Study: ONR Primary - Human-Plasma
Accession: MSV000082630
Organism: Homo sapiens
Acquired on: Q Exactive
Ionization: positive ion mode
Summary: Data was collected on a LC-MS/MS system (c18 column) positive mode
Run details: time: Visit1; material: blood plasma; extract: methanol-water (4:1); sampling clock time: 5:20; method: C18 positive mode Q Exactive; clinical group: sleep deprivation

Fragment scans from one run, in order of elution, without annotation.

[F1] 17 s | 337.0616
80.9479:44,132.0031:180,138.0525:76,146.0187:57,175.0452:91,178.0084:58,203.0764:143,204.0243:305,217.0559:74,221.0873:64,233.0508:63,247.0664:62,279.0557:172,337.0613:999

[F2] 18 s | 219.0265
62.9820:84,80.9481:61,82.9449:999,85.0285:243,90.9766:201,98.9752:274,116.9859:228,134.9966:115,158.9961:36,159.0504:341,162.0499:70,172.9524:124,177.0608:272,196.0196:37

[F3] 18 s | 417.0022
62.9820:54,80.9480:86,180.9034:41,191.0399:22,199.9903:304,255.0327:90,269.0479:55,300.9395:19,323.0202:50,335.0189:15,337.0351:64,359.0439:102,381.0253:999,382.0275:51

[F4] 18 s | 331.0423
56.9652:455,80.9479:133,125.1072:106,142.0173:94,164.0228:130,199.0751:251,201.0544:94,217.0858:115,225.0545:743,243.0650:776,261.0751:155,269.0440:424,287.0544:999,305.0648:341

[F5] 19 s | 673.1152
80.9481:20,132.0032:18,199.9904:92,203.0756:56,204.0244:99,242.2264:14,247.0654:25,279.0569:49,315.0790:576,337.0616:999,338.0641:69,381.0251:313,483.0394:15,658.0034:17

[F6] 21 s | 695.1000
53.9740:46,85.9807:60,120.0682:62,204.0245:97,269.0477:328,287.0581:77,315.0790:70,337.0618:690,359.0433:999,403.0079:147

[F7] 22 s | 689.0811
125.0257:14,182.0419:60,188.9600:13,217.9708:13,225.0838:15,242.7838:15,257.0734:33,315.0790:999,316.0835:49,324.2009:16,353.0351:103,391.3249:16,396.9910:105,469.1878:15

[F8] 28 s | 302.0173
70.0654:212,71.9295:53,72.9372:104,90.9477:64,97.0759:35,99.9477:47,102.0545:41,112.0994:999,114.9350:44,116.9506:55,132.9453:39,229.9984:35,243.0059:50,302.0201:68

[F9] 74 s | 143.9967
56.9651:16,71.9522:10,78.9972:29,84.9597:999,97.0075:165,102.0127:16,102.9701:242,120.0235:419,120.9806:91,122.0190:419

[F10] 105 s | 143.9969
56.9653:14,78.9972:34,84.9598:999,97.0076:185,98.0965:16,102.0130:37,102.9703:233,120.0235:530,120.9808:103,122.0191:500,138.9912:10

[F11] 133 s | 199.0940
74.0967:999,100.0755:225,115.1410:61,199.0943:392

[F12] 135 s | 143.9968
56.9651:17,60.9580:39,71.9520:18,78.9972:52,84.9597:999,97.0075:280,98.0962:13,102.0130:49,102.9702:225,104.0087:14,120.0234:714,120.9808:114,121.0268:19,122.0191:751

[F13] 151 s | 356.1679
50.9595:25,106.8865:31,156.0499:35,356.1696:999

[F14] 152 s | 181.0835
56.9652:999,97.9914:324,102.9478:57,114.8712:65,116.0018:326,116.9720:719,116.9971:56,117.0051:54,134.0120:198,139.9890:154,140.0682:230,140.9511:184,148.9616:85,151.8244:62

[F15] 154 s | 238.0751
78.9682:59,111.8788:54,215.0592:999,233.0699:342

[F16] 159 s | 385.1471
77.0548:58,80.8751:55,88.9655:67,102.0910:91,118.0326:60,219.7840:65,220.1326:465,221.1363:121,385.1466:999

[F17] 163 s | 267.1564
58.9486:27,117.0572:385,143.0725:193,224.9734:126,225.9683:999,267.1558:747

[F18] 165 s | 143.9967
56.9652:22,60.9580:61,78.9970:60,79.0181:49,84.9597:999,88.0231:46,97.0075:353,102.0128:49,102.9702:247,104.0085:20,120.0235:781,120.9805:96,121.9659:21,122.0191:932

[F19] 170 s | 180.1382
56.9652:999,97.9912:400,113.9636:15,116.0017:354,116.9719:113,123.0676:46,134.0122:192,139.0180:12,139.9878:34,140.0681:35,148.9617:15,152.0227:20,166.0773:59,180.1379:617

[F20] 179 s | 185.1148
84.9597:568,95.9684:16,100.0935:23,102.9701:120,120.9807:44,134.0119:20,143.9966:99,162.0070:106,185.1145:999

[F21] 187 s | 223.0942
93.9741:166,176.9799:226,223.0938:999

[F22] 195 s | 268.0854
65.0756:33,189.0424:46,209.0479:51,216.9039:48,227.0594:553,245.0692:999,263.0799:441

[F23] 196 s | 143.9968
56.9651:18,60.9580:60,70.0127:18,78.9971:27,79.0179:95,84.9597:867,88.0231:93,97.0075:329,102.0126:28,102.9700:211,120.0234:693,120.9807:99,121.9661:26,122.0191:999

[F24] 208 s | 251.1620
89.0595:41,229.0748:80,251.1612:999

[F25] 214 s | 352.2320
183.9211:58,249.1937:517,292.1985:999,352.2327:799

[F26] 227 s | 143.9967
60.9580:66,78.9970:57,79.0179:171,84.9597:800,88.0231:175,97.0075:235,102.0133:19,102.9701:208,103.0542:16,104.0084:13,120.0235:604,120.9806:106,121.9659:28,122.0190:999

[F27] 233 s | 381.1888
80.9480:56,110.8699:39,114.0659:108,210.9888:49,381.1876:999

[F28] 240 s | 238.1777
69.0450:229,80.0636:24,105.0698:35,132.0415:27,238.1774:999

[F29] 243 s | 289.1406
53.0389:45,67.0819:54,90.9766:346,91.8947:47,127.0186:54,172.1687:56,179.1974:52,184.7878:51,242.9071:231,289.1407:999

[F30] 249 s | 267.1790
83.0216:180,101.0590:6,138.1273:7,181.8776:6,207.1465:245,208.1503:26,225.1116:8,245.1101:8,267.1786:999

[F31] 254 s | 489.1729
70.9958:61,157.0016:64,159.1560:65,161.8765:62,168.1643:66,172.9429:277,190.9535:125,195.9586:86,271.8512:60,327.1613:88,363.1836:84,407.1198:82,425.1294:342,443.1392:999

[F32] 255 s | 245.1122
79.8782:153,229.1989:156,245.1124:999

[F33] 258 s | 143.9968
56.9652:72,60.9581:121,70.0127:65,78.9970:24,79.0180:368,84.9597:758,88.0231:291,97.0076:233,102.9703:184,120.0235:456,120.9806:75,121.0273:20,121.9662:103,122.0191:999

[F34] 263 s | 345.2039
62.0758:57,92.0732:74,112.0993:116,175.1990:73,180.8577:74,276.8686:81,302.0162:114,345.2033:999

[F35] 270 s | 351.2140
109.0282:50,287.1148:101,305.1266:308,305.7316:62,309.1453:68,351.2144:999

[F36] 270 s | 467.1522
71.9895:44,74.0618:42,86.9892:42,248.8347:44,262.2605:56,291.1201:999,302.2466:202,303.2506:88,320.2580:89

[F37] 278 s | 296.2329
84.9596:62,95.0852:32,102.0233:29,114.0661:999,176.9379:48,204.9329:116,211.2569:30,214.9170:40,222.9435:41,232.9284:547,250.9379:344,273.1354:49,292.1512:32,296.2327:347

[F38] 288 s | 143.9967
56.9652:87,60.9579:97,62.9294:173,70.0126:72,79.0179:640,84.9597:811,88.0230:523,97.0074:188,102.9702:205,120.0234:346,120.9647:89,120.9804:84,121.9660:899,122.0190:999

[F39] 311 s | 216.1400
70.9004:35,75.0166:31,80.9480:41,92.9001:59,95.0852:48,133.9270:186,151.9375:666,157.0253:44,188.1074:41,216.1383:999

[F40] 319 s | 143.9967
56.9651:90,60.9580:141,62.9294:179,70.0128:130,79.0179:944,84.9598:572,88.0231:753,97.0077:138,102.9702:150,103.9554:81,120.0236:222,120.9647:92,121.9660:999,122.0191:789

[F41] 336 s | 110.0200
67.0545:83,69.0450:13,72.9373:31,77.9987:55,81.0697:22,86.0064:13,87.0040:999,88.0042:26,90.9475:29,93.0447:12,96.0093:121,97.0092:25

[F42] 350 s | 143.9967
56.9652:119,60.9581:99,62.9294:145,70.0130:127,79.0180:960,84.9597:362,88.0231:654,97.0075:68,102.9700:60,103.9554:81,120.0234:90,120.9649:58,121.9661:999,122.0191:344

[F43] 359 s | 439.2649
105.0697:538,129.0192:73,163.0586:66,230.2065:74,293.2088:119,398.7645:81,439.2653:999

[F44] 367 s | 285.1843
93.0426:61,128.8415:61,194.9711:59,243.1347:717,244.1388:103,285.1843:999

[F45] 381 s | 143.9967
56.9651:127,60.9580:82,62.9295:171,70.0128:142,79.0180:999,84.9598:394,88.0231:664,102.9705:27,103.9555:47,120.0235:42,120.9650:32,120.9808:33,121.9660:852,122.0192:259

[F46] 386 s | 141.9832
58.9611:58,59.9306:152,60.9580:119,70.0127:218,72.9374:138,75.1000:58,79.0180:999,88.0231:767,90.9476:49,97.0284:49,100.9565:45,113.9637:131,118.9672:825,120.0232:46

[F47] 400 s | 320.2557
53.0373:37,60.9370:39,80.9479:49,97.0312:51,174.8394:47,320.2560:999

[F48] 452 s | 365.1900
72.9373:50,81.0703:38,121.1011:47,135.1165:33,279.1042:133,281.1189:304,283.1342:140,299.1296:183,301.1454:999,302.1498:38,319.1566:878,337.1691:54,347.2947:49,356.1512:34

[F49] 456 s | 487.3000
57.0704:300,69.8869:18,72.0250:20,96.8705:25,200.1485:24,263.0460:406,319.1087:492,334.3714:23,375.1718:999,376.1748:49,431.2332:190,451.3018:232

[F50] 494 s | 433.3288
100.8666:31,220.0178:36,295.8586:37,307.1360:123,309.1506:183,311.1650:142,327.1599:76,329.1768:999,347.1879:497,352.1943:65,433.3290:671

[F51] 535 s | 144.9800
62.9294:218,103.9555:114,120.9644:27,121.9660:999,122.9699:17,144.9822:35

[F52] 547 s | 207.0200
83.0605:17,113.9636:39,115.9639:999,116.0524:14,116.9721:65,124.0869:37,131.9743:36,133.9744:334,148.0865:21,156.9903:52,165.1131:82,165.9907:77,166.0971:13,184.0017:104

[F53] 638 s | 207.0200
57.9400:10,115.9640:999,116.9718:27,133.9746:328,156.9905:22,165.9912:50,184.0013:119,196.7803:13

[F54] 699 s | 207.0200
115.9639:999,116.9716:53,133.9743:386,142.9750:13,156.9906:45,165.9909:47,184.0018:110,191.0922:11

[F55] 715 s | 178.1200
84.9375:106,96.9377:130,102.9481:255,112.9667:263,119.0489:288,119.9506:104,130.9774:138,132.9586:148,137.9638:194,140.9513:239,142.9671:120,155.9330:155,155.9744:999,178.1214:437

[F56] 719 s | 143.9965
56.9652:147,60.9580:125,62.9294:157,70.0128:131,79.0180:999,84.9597:861,88.0231:640,102.9701:212,103.9553:102,120.0235:114,120.9648:196,120.9806:101,121.9660:804,122.0191:380

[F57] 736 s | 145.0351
62.9295:32,78.9972:14,84.9598:116,97.0076:94,99.0440:13,102.9702:27,103.9556:17,104.0086:20,120.0234:11,120.9807:19,121.9661:192,122.0191:999,123.0230:11,145.0352:20
